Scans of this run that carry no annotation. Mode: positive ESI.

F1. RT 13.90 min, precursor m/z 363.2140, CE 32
MAJOR (20-100%): 363.2169
MINOR (0-20%): 335.1490 334.9302 80.9484

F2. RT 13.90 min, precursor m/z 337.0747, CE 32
MAJOR (20-100%): 337.0755
MINOR (0-20%): 322.9199 319.2315 308.9700 308.8955 301.2202 290.9641 258.8662 230.8695 220.8844 218.8686 208.8840 202.8726 139.0722 100.9401

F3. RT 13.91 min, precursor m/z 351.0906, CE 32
MAJOR (20-100%): 351.0904 322.9569 304.9431 220.8845 218.8686 202.8730
MINOR (0-20%): 337.1335 336.9381 274.9790 272.9819 234.9006 230.8698 201.8677 85.1039 84.9595 51.9406

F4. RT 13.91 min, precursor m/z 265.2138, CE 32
MAJOR (20-100%): 251.0084 237.9099 236.9550 234.9613 232.9952 232.9378 227.9541 224.8790 220.9980 208.8843 202.9860 190.8814 146.9756 128.9634 96.9375 84.9597 72.9377 71.9183

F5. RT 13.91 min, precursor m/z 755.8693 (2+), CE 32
MAJOR (20-100%): 757.8793 598.8873 596.8972 439.9231 291.8021

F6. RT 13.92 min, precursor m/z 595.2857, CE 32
MAJOR (20-100%): 595.2864 433.2303 415.2213 313.2731 283.0197 265.0077
MINOR (0-20%): 203.0540 195.0016 176.9921 113.9464 90.0376

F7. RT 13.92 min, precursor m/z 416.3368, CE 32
MAJOR (20-100%): 254.3812 85.0286 81.0703

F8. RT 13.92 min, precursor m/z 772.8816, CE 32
MAJOR (20-100%): 729.3915 598.8994 439.9150 302.8043 154.1813 82.9456 65.0192

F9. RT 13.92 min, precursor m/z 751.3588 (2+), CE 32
MAJOR (20-100%): 757.8730 599.8843 598.8936 596.8975 538.8691 439.9154 435.9224
MINOR (0-20%): 711.7924 129.3692

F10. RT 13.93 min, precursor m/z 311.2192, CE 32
MAJOR (20-100%): 311.2192
MINOR (0-20%): 296.9172 293.2089 284.8800 282.8465 225.0420 218.8664 208.8823 190.8744 176.9844 165.0903 96.9375 84.9589 82.9457 80.9478

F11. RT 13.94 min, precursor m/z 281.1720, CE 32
MAJOR (20-100%): 281.1698
MINOR (0-20%): 265.0206 226.8880 221.1507 220.9073 219.1744 208.8828 180.8873 165.0906 109.1004 95.0848 84.9605 80.9482 73.0464 57.0703

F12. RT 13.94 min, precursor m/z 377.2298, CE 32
MAJOR (20-100%): 339.8143 247.4097 72.4724 53.5857

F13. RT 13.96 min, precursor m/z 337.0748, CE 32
MAJOR (20-100%): 337.0754
MINOR (0-20%): 322.9223 308.9698 308.8976 304.9377 302.7964 290.9622 258.8633 248.8761 242.9020 234.8997 220.8833 219.8780 218.8668 216.8871 208.8837 203.8806 202.8743 190.8714 147.8221 139.0730

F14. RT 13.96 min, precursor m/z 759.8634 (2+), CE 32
MAJOR (20-100%): 757.8642 599.8923 598.8912 439.9154
MINOR (0-20%): 920.8359 918.8286 759.8568 613.9026 612.8814 600.8834 597.9014 596.8972 584.9019 556.8847 538.8651 467.9172 454.9315 453.9286 440.9114 437.9199 436.9161 435.9206 423.8840 406.8804 405.8709 397.9025 380.7376 377.8796 331.8036 308.8055 307.8028 303.8078 292.8077 291.8063 274.8026 273.7950

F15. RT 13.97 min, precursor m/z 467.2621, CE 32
MAJOR (20-100%): 467.2617
MINOR (0-20%): 416.4571 228.0341 80.9479

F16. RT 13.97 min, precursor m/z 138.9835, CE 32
MAJOR (20-100%): 137.4668 68.6479 67.9677 63.2407 61.7282

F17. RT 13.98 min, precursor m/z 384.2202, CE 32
MAJOR (20-100%): 203.1792 189.1630 147.0771 133.1016 119.0855 80.9480 57.0708

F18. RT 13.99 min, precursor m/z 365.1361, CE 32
MAJOR (20-100%): 365.1352
MINOR (0-20%): 347.2566 337.9310 336.9327 329.2519 318.9177 302.8218 220.8823 218.8674 202.8733 80.9474 53.0158

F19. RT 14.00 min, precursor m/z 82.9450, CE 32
MAJOR (20-100%): 56.0498 55.0545

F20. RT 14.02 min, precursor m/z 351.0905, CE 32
MAJOR (20-100%): 351.0902 322.9586 304.9438 220.8837 218.8685 202.8741
MINOR (0-20%): 340.9620 337.1300 336.9405 319.2242 274.9795 272.9835 230.8680 219.8776 139.8400 139.0744 127.1632 84.9597 84.9373 80.9482 57.0090

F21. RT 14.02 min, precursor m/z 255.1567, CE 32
MAJOR (20-100%): 255.1580 241.0051 226.9830 222.9947 213.0101 208.9785 194.9991 164.9885 84.9598
MINOR (0-20%): 240.9388 231.0212 227.0312 226.9415 225.0417 223.0611 212.9430 211.0263 209.0151 203.9384 198.9303 196.9575 196.9202 190.9684 186.9355 183.0007 176.9908 168.9256 166.9470 146.9791 139.0735 132.9627 116.9691 102.9710 98.9844 95.0842 80.9479

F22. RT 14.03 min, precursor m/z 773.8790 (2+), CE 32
MAJOR (20-100%): 916.8397 757.8679 599.8972 598.8909 584.9088 439.9151
MINOR (0-20%): 1075.7750 918.8288 917.8411 773.8802 771.8591 759.8520 758.8708 755.8640 743.8829 613.9028 612.8930 600.8898 597.8787 596.8961 594.9026 585.9101 538.8810 453.9281 440.9150 437.9226 435.9219 406.8836 405.8803 397.9074 379.8750 377.8813 307.8044 303.8097 291.8049 276.9518

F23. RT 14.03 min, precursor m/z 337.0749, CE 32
MAJOR (20-100%): 337.0759
MINOR (0-20%): 322.9223 319.2236 308.9781 308.8986 304.9398 290.9633 258.8647 248.8769 236.8793 230.8681 223.1299 220.8831 219.8740 218.8675 208.8838 203.8786 202.8741 201.8668 190.8758 67.9349

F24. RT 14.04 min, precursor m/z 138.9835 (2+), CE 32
MAJOR (20-100%): 195.2739 126.8232

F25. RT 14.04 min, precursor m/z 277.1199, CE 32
MAJOR (20-100%): 277.1177 235.1693
MINOR (0-20%): 262.9290 248.9313 248.8502 236.8794 235.2241 233.0678 230.9191 226.8951 224.8785 222.9009 219.1390 218.8702 209.8915 208.8827 206.8686 191.8822 190.8742 179.1073 165.9930 159.1171 102.9482 90.9481 84.9595 84.9380 80.9479 72.9373 57.0704 55.9349

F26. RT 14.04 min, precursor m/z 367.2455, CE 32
MAJOR (20-100%): 367.2471
MINOR (0-20%): 113.1220 80.9482

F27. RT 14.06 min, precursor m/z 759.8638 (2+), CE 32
MAJOR (20-100%): 757.8650 599.8903 598.8905 439.9160
MINOR (0-20%): 921.8288 920.8242 918.8216 759.8601 755.8614 612.8917 600.8893 599.1138 597.8953 596.8990 585.9120 584.9036 556.8772 538.8677 454.9225 453.9273 440.9144 437.9211 435.9240 423.8860 405.8752 397.9073 377.8788 331.8022 309.8117 308.8087 307.8037 303.8051 302.7969 294.9592 291.8065 190.8726

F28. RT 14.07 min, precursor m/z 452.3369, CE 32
MAJOR (20-100%): 452.3405 434.3273 416.3165
MINOR (0-20%): 388.3210 359.2932 266.1826 247.2427 142.0865 140.0714 135.1168 121.1023 95.0851 81.0695 80.9477 69.0703 50.9947

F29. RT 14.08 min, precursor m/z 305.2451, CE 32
MAJOR (20-100%): 290.9603 220.8842 219.8735 218.8691 203.8811 202.8731 201.8661 67.9351
MINOR (0-20%): 291.1128 276.9404 276.8491 258.8433 242.9019 236.8749 234.8968 232.8807 230.8655 221.8815 217.8573 216.8859 202.8372 200.8589 102.9472 92.0166 84.9592 84.9373 68.9423 51.9397

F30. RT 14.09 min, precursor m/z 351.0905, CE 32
MAJOR (20-100%): 351.0916 322.9552
MINOR (0-20%): 336.9345 327.0422 304.9436 274.9802 258.8633 220.8840 218.8683 216.8878 203.8779 202.8742 127.9809 99.0919 84.9599 84.9389 67.9354

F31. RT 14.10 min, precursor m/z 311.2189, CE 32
MAJOR (20-100%): 311.2153
MINOR (0-20%): 296.9120 293.1357 284.8745 283.0241 225.0394 220.8841 208.8803 146.9718 146.1032 145.1019 107.0521 96.9372 91.0033 84.9591 80.9474 72.9361

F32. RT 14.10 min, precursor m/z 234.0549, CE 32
MAJOR (20-100%): 202.0486 174.0529 145.0495 90.9474 84.9596
MINOR (0-20%): 220.0247 219.9745 192.0631 173.0487 165.9909 158.9740 156.0408 142.9797 128.9622 102.9474 99.0441 72.9372 71.9294 56.9649 55.9344

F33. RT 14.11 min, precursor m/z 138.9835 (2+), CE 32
MAJOR (20-100%): 131.7383 115.1089 99.6331 69.1944

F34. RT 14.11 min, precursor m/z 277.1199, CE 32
MAJOR (20-100%): 235.1688 208.8837
MINOR (0-20%): 263.1683 262.9273 248.9296 248.8512 236.8777 235.2231 233.0724 230.9191 226.8936 224.8786 218.8680 209.8868 207.8751 206.8694 191.8816 190.8724 179.1070 107.0841 102.9485 100.9910 93.0699 90.9484 84.9601 84.9370 81.0702 72.9373 57.0700 55.9344

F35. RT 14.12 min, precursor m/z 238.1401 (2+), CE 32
MAJOR (20-100%): 233.1287 225.0456 224.9626 224.1237 224.0636 215.1186 208.0696 206.1141 205.9899 197.9286 99.0802 84.9592
MINOR (0-20%): 386.2970 302.7922 241.9710 231.1335 227.0186 224.6253 223.9478 206.9844 196.9556 195.9102 180.9257 179.9189 81.0695 80.9476 69.8811 56.9646

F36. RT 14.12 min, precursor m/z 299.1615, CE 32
MAJOR (20-100%): 285.8572 285.0287 283.0503 282.2810 281.0527 255.8580 253.8493 215.1423 84.9597 81.0697
MINOR (0-20%): 281.1881 267.0228

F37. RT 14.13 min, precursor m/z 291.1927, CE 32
MAJOR (20-100%): 291.1963
MINOR (0-20%): 276.9480 263.8298 263.0953 259.1169 249.1851 243.2485 234.8987 221.8901 220.8832 219.8753 218.8669 208.8852 203.8835 202.8758 201.8685 176.0812 102.9484 84.9602 72.9367 69.0097 57.0702 51.9407

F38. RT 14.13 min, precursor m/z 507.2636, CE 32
MAJOR (20-100%): 465.2527 447.2439 429.2326 157.0858 80.9479

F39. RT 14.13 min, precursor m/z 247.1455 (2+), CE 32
MAJOR (20-100%): 233.0422 232.9271 219.0273 215.0294 203.0328 201.0155 189.0173 171.0082
MINOR (0-20%): 467.1875 250.9352 235.0123 224.1250 219.0911 219.0822 215.0910 214.9188 204.9312 200.9494 187.1464 186.9240 185.0207 184.9131 158.9299 142.9768 115.8520 84.9594 59.6809

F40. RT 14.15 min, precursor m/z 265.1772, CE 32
MAJOR (20-100%): 251.0052 250.9084 241.8647 236.9554 234.9584 233.0705 232.9948 227.9527 224.8793 223.1339 220.9953 220.9539 218.9165 208.8839 206.8671 205.0046 202.9860 190.9845 146.9750 128.9640 96.9384 95.0849 84.9600 72.9377
MINOR (0-20%): 223.8942 188.9115 69.0699

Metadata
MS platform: Thermo Q Exactive HF-X Orbitrap
Study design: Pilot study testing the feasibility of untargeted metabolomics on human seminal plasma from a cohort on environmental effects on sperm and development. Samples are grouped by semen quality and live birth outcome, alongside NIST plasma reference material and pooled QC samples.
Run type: pooled QC
This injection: material: Seminal plasma; chromatography: Reversed phase; Acquity UPLC HSS T3 C18 (100 x 2.1mm, 1.8um)
Title: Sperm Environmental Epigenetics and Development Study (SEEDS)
